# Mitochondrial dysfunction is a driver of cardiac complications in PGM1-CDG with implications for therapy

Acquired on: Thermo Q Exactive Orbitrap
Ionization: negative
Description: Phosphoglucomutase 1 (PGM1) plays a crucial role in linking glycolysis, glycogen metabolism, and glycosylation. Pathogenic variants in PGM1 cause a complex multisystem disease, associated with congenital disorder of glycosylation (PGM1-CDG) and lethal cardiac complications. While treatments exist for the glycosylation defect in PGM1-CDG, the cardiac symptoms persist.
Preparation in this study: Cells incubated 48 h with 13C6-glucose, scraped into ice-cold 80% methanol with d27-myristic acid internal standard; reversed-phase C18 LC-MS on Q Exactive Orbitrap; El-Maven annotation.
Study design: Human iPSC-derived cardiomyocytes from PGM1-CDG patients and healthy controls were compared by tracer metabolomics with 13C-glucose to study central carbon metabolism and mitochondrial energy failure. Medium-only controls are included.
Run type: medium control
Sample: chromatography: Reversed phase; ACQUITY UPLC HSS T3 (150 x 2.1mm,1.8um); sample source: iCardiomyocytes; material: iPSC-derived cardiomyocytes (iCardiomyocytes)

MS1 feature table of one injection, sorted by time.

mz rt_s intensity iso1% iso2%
155.002 1176 3.5e6 - -
238.108 1177 1.6e6 12 -
263.007 1177 4.0e5 - -
141.092 1180 1.1e7 - -
234.976 1180 7.7e6 - -
147.030 1180 9.0e5 - -
132.924 1181 5.5e6 - -
203.129 1181 1.6e6 - -
163.040 1181 1.2e6 - -
280.158 1183 3.8e5 - -
239.090 1184 8.8e5 - -
146.046 1185 4.3e5 - -
212.093 1186 6.6e5 - -
239.140 1186 5.5e5 - -
157.087 1187 1.0e7 9 -
100.934 1187 8.9e6 - -
116.921 1187 4.7e6 - -
141.092 1188 1.3e7 - -
199.098 1190 6.7e5 - -
116.921 1191 4.8e6 - -
272.186 1193 7.1e5 - -
184.134 1193 4.5e5 - -
209.080 1193 4.9e5 - -
258.171 1193 4.5e5 - -
187.098 1195 3.9e6 10 -
200.166 1195 6.5e5 - -
198.114 1201 1.5e6 - -
212.166 1201 5.1e5 - -
254.103 1201 4.6e5 - -
113.097 1201 1.2e7 - -
228.160 1204 2.9e6 - -
195.100 1204 2.3e6 10 -
114.092 1204 1.2e6 - -
147.030 1205 1.2e6 - -
145.062 1205 6.9e5 - -
302.197 1205 5.0e5 - -
97.066 1205 3.7e5 - -
116.921 1205 5.0e6 - -
121.030 1205 3.0e6 - -
209.067 1205 2.2e6 - -
